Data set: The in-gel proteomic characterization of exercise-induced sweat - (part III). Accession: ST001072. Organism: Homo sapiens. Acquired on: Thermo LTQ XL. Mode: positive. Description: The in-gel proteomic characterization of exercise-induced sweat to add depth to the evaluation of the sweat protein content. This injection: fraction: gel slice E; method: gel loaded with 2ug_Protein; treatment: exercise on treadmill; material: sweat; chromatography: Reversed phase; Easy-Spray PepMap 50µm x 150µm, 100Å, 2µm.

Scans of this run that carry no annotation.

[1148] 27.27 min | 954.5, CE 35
strong (>30%): 936.5 838.5 808.5 766.5 525.2 501.4 430.3
medium (5-30%): 937.5 935.8 919.5 918.5 910.5 892.5 857.6 856.6 855.8 839.4 826.6 821.5 790.4 748.5 629.4 612.3 611.3 508.4 507.3 497.3 490.2 489.2 483.2 480.3 454.2 412.4 337.1
weak (<5%): 909.7 620.4

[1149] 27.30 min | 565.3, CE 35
strong (>30%): 548.3 286.1
medium (5-30%): 555.4 547.4 546.4 531.4 530.4 514.4 505.7 391.2 321.2 303.1 269.2 268.1 263.2 252.1 235.1 226.0 225.1 175.1
weak (<5%): 557.3 519.1 513.4 402.4 385.1 251.2 243.1

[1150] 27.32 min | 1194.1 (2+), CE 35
strong (>30%): 1533.9 1532.9 856.6 855.5
medium (5-30%): 1532.3 1515.9 1514.9 1176.8 1130.9 1121.9 1121.3 1103.7 966.8 838.5
weak (<5%): 1959.0 1958.0 1404.8 1386.7 1176.0 1130.2 979.9 954.5 839.5

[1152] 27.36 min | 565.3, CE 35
strong (>30%): 548.4 286.1
medium (5-30%): 555.5 547.3 546.3 531.4 530.3 514.3 505.8 391.2 321.2 303.1 269.1 268.1 263.0 252.1 235.1 226.0 225.1 175.1
weak (<5%): 513.3 402.4 251.1

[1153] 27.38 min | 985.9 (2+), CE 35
strong (>30%): 969.2 968.4 913.5
medium (5-30%): 1352.6 1351.6 1161.7 1160.7 977.4 959.7 922.2 914.2 904.9 904.1 812.4 811.4 808.6 808.0 794.4 793.6 625.4 604.5 603.4
weak (<5%): 1369.7 1350.5 1329.6 1182.6 895.7 795.5 771.4

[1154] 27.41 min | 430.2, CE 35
strong (>30%): 412.3 302.2 284.1
medium (5-30%): 394.2 343.1 333.2 315.0 276.1 258.1 256.1 240.2 155.1 129.1
weak (<5%): 342.1 301.6 297.3 222.0 147.2

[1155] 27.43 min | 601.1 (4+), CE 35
strong (>30%): 725.7
medium (5-30%): 774.0 766.7 725.1 687.9 591.6 516.5
weak (<5%): 957.5 774.6 719.6 592.5

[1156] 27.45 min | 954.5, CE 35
strong (>30%): 936.6 889.6 856.6 838.5 808.5 525.3 430.4
medium (5-30%): 935.5 925.6 919.6 918.8 909.9 888.9 887.3 855.8 839.5 821.6 810.6 790.4 766.4 748.4 741.4 629.5 614.3 612.3 611.7 507.3 501.3 490.3 483.4 454.1 452.4
weak (<5%): 937.6 857.7 840.7 497.5

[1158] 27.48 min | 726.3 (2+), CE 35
strong (>30%): 1104.7 975.5 895.3 846.5 717.5 609.4 557.4
medium (5-30%): 1277.5 1259.5 1217.6 1164.5 1146.5 1104.1 1086.6 1063.4 877.4 700.4 699.4 606.3 600.4 588.2 477.2 460.4 389.3 348.1 288.2 235.0
weak (<5%): 1105.6 957.6 894.7 708.5 578.5 539.4 475.1 372.2 243.2

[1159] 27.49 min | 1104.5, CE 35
strong (>30%): 1086.6
medium (5-30%): 975.5 846.5 717.4
weak (<5%): 1087.7 1060.5 1042.5

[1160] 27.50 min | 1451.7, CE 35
strong (>30%): 1434.8 1433.7 1407.7 975.6 846.5 717.4
medium (5-30%): 1416.7 1409.8 1389.9 1380.8 1360.7 1259.5 1217.7 1104.7 957.6 931.4 895.5 828.5 700.5 699.5 673.4 557.4 540.4
weak (<5%): 1415.8 1391.8 1390.9 1277.5 1164.6 1146.3 1086.5 829.4 802.6 735.3 626.5 608.3 497.3

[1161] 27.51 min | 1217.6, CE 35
strong (>30%): 1199.7 1173.6 975.6 846.5 717.5
medium (5-30%): 1200.7 1182.6 1181.6 1126.6 957.5 828.5 700.5 699.6 557.5 540.4
weak (<5%): 1175.5 1155.6 1043.6 1025.5 931.7 912.5 829.4 673.5 497.4

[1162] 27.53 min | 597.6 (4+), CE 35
strong (>30%): 721.1
medium (5-30%): 767.0 683.3 511.8
weak (<5%): 767.7 762.1 718.7 715.1

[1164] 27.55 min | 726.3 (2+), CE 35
strong (>30%): 1104.6 975.6 895.4 846.4 717.5 609.3 557.5
medium (5-30%): 1277.5 1259.5 1217.6 1164.5 1086.6 1063.4 957.7 877.3 700.4 699.3 606.2 600.4 477.2 460.3 389.3 348.0 288.2 235.0
weak (<5%): 1146.3 708.7 690.7 588.3 539.5 372.1 303.1 243.1

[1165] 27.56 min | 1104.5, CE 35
strong (>30%): 1086.6
medium (5-30%): 975.6 846.5 717.5
weak (<5%): 1087.6 1060.6 1042.5

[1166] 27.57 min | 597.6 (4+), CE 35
strong (>30%): 721.0
medium (5-30%): 767.1 762.1 683.3 511.8
weak (<5%): 767.7 715.0 200.1

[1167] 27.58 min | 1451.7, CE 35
strong (>30%): 1434.8 1433.8 1407.8 975.6 846.4 717.5
medium (5-30%): 1416.7 1415.8 1409.7 1407.1 1389.7 1380.7 1360.8 1277.5 1259.5 1217.6 1146.5 1104.7 957.5 931.5 895.3 828.6 700.4 699.4 673.5 557.4 540.4
weak (<5%): 1391.7 1390.8 1164.5 1086.5 1063.4 829.6 802.5 626.4 497.4

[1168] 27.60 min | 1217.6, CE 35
strong (>30%): 1199.7 1173.7 975.6 846.5 717.4
medium (5-30%): 1200.8 1182.6 1181.7 1126.6 957.5 828.4 700.6 699.5 557.4 540.4
weak (<5%): 1199.0 1175.7 1173.0 1155.7 1104.5 1043.4 1025.5 931.5 912.4 829.4 673.5

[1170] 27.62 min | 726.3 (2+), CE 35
strong (>30%): 1104.6 975.6 895.3 846.5 717.4 609.3 557.3
medium (5-30%): 1277.5 1259.5 1217.7 1164.5 1086.6 1063.5 957.5 877.3 708.6 700.5 699.5 606.2 600.4 588.3 477.2 460.4 389.4 348.2 288.1 235.1
weak (<5%): 1146.4 894.7 867.3 748.1 459.1 449.3 372.1 303.3 243.1

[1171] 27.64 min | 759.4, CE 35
strong (>30%): 742.4 741.4
medium (5-30%): 725.4 724.5 699.4 662.5 602.3 585.5 584.9 567.3 557.3 541.4 531.4 514.4 399.2 371.1 344.2 286.1
weak (<5%): 736.6 723.5 681.5 672.4 645.4 603.4 540.4 441.4 361.3 301.2 284.2 229.1

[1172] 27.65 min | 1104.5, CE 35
strong (>30%): 1086.6
medium (5-30%): 975.5 846.5 717.5
weak (<5%): 1087.6 1068.5 1060.6

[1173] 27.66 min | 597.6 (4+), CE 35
strong (>30%): 721.1
medium (5-30%): 767.7 766.9 762.1 683.4 511.9
weak (<5%): 715.1

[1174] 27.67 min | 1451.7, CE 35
strong (>30%): 1434.8 1433.7 1407.8 975.5 846.4 717.4
medium (5-30%): 1416.8 1415.8 1409.7 1407.0 1389.7 1380.7 1360.7 1217.6 1146.4 1104.5 1086.6 957.5 931.4 895.2 828.5 700.4 699.5 673.5 557.5 540.4
weak (<5%): 1390.8 1277.5 1259.5 1164.5 1063.5 829.6 802.5 626.4 609.4

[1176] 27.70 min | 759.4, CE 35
strong (>30%): 742.4 741.4
medium (5-30%): 725.5 724.5 699.4 662.5 602.3 585.2 567.3 557.4 541.4 531.5 514.3 399.1 371.2 361.3 344.2 286.2 284.1
weak (<5%): 723.6 697.4 681.4 672.4 603.4 540.3 441.3 301.2

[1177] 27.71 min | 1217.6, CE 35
strong (>30%): 1199.6 1173.6 975.5 846.6 717.5
medium (5-30%): 1200.7 1182.6 1181.6 1175.6 1126.6 957.6 828.4 700.4 699.5 557.3 540.5
weak (<5%): 1104.6 1043.5 1025.5 931.7 912.5 829.6 673.5 497.4

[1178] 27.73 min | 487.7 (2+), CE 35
strong (>30%): 759.5
medium (5-30%): 760.6 479.1 470.4 380.4 216.0
weak (<5%): 387.2 181.0

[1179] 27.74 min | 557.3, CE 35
strong (>30%): 540.4 539.3 513.5
medium (5-30%): 523.4 522.4 521.4 512.7 497.4 496.4 495.3 479.4 400.3 383.3 382.5 372.2 371.3 365.2 355.3 337.4 311.3 288.2 270.0 252.2 175.1
weak (<5%): 505.3 504.3 478.6 460.4 389.3 385.2 368.3 339.3 328.2 255.2 215.1 187.1

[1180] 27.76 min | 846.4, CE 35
strong (>30%): 829.5 828.5 717.5
medium (5-30%): 802.5 700.5 699.5 557.4 540.3
weak (<5%): 811.5 755.6 603.4

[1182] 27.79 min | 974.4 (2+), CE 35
strong (>30%): 942.8
medium (5-30%): 1345.6 1161.7 1160.6 957.6 956.7 933.8 846.5 829.5 805.2 742.4 603.4
weak (<5%): 1346.6 1281.6 1275.6 944.6 943.7 940.6 828.5 788.2 773.1 759.5 718.4 717.4 700.5 699.5

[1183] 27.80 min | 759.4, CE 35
strong (>30%): 742.5 741.5
medium (5-30%): 725.5 724.5 699.4 672.4 662.5 602.3 585.3 557.4 541.4 531.4 514.4 399.3 371.2 344.1 286.1
weak (<5%): 736.7 723.5 707.4 697.5 681.5 645.3 603.5 584.4 567.4 540.5 441.2 398.6 361.2 301.2 284.2 255.0

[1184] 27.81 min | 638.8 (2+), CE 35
strong (>30%): 961.6 761.5
medium (5-30%): 890.5 628.9 621.3 620.3 581.5 580.7 574.5 572.6 566.6 565.5 516.4 514.3 499.1 498.3 488.3 471.1 400.5 387.2 315.7 314.2 298.8
weak (<5%): 962.6 879.3 846.4 630.1 610.5 603.6 573.7 479.6 381.4 362.0 340.8 316.3 225.1

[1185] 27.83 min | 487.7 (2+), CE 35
strong (>30%): 759.5
medium (5-30%): 760.6 470.5 380.3 216.0
weak (<5%): 479.4 478.6 469.5 380.9 181.0

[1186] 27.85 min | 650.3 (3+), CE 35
strong (>30%): 861.5 796.9 771.4 703.1 638.6 581.0 580.4 492.4
medium (5-30%): 1124.5 869.1 852.4 846.5 837.6 829.5 828.5 805.6 805.0 788.4 772.4 761.4 718.5 664.8 641.5 640.8 633.5 632.6 603.4 581.8 574.3 568.7 538.3 493.2 487.9 452.3 397.0 392.3

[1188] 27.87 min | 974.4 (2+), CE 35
strong (>30%): 1160.7 957.6 943.2 942.5
medium (5-30%): 1346.6 1345.5 1281.5 1275.7 1161.7 956.8 933.8 846.5 829.4 828.4 805.6 805.0 788.3 773.2 759.5 742.4 718.5 717.5 700.5 699.5 603.4 544.2
weak (<5%): 958.6 944.4 940.5 934.6 910.5 837.5 724.2 604.5 578.2 397.2

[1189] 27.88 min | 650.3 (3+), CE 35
strong (>30%): 861.4 797.2 771.3 703.1 638.4 581.5 580.8 492.5
medium (5-30%): 1124.6 966.6 957.7 862.0 852.7 846.5 829.5 805.7 805.0 788.6 772.3 768.7 761.5 718.4 694.6 664.8 641.6 639.1 632.9 603.4 580.2 574.9 574.1 572.7 538.3 528.2 487.8 397.1

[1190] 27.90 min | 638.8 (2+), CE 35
strong (>30%): 961.6 761.6
medium (5-30%): 890.6 630.1 629.1 621.3 581.2 574.4 565.4 516.2 514.2 499.4 487.8 471.5 402.3 387.3 316.1
weak (<5%): 1102.4 974.6 962.5 875.2 847.5 846.6 762.6 620.4 603.4 572.3 314.1 303.3 225.1

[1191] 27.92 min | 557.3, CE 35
strong (>30%): 540.4 539.5 513.5
medium (5-30%): 538.8 523.4 522.4 521.6 512.8 505.4 504.4 497.4 496.5 495.4 479.4 400.3 389.3 383.2 382.3 372.3 371.4 365.2 355.3 337.2 328.2 311.2 288.2 270.1 255.0 252.0 215.1 187.1 175.1
weak (<5%): 478.8 385.3 339.2 169.0

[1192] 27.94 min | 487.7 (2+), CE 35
strong (>30%): 759.5
medium (5-30%): 760.5 470.2 380.2 216.0
weak (<5%): 479.5 478.8 181.1

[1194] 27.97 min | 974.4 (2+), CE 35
strong (>30%): 942.8
medium (5-30%): 1345.5 1161.7 1160.7 957.5 956.6 933.9 846.5 805.1 717.4 603.4
weak (<5%): 1346.5 1281.6 1275.7 958.4 943.7 837.6 829.5 828.6 788.2 772.9 742.4 718.4 700.4 544.2

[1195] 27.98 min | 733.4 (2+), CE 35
strong (>30%): 1118.6 989.6 909.3 860.7 616.4 557.4
medium (5-30%): 1291.6 1273.7 1231.6 1178.5 1077.5 891.3 715.5 714.5 713.5 704.4 697.7 607.3 606.2 588.2 477.3 460.4 389.3 348.0 288.3
weak (<5%): 1100.7 971.6 881.3 860.0 804.4 762.3 717.5 716.7 688.5 539.4 235.0
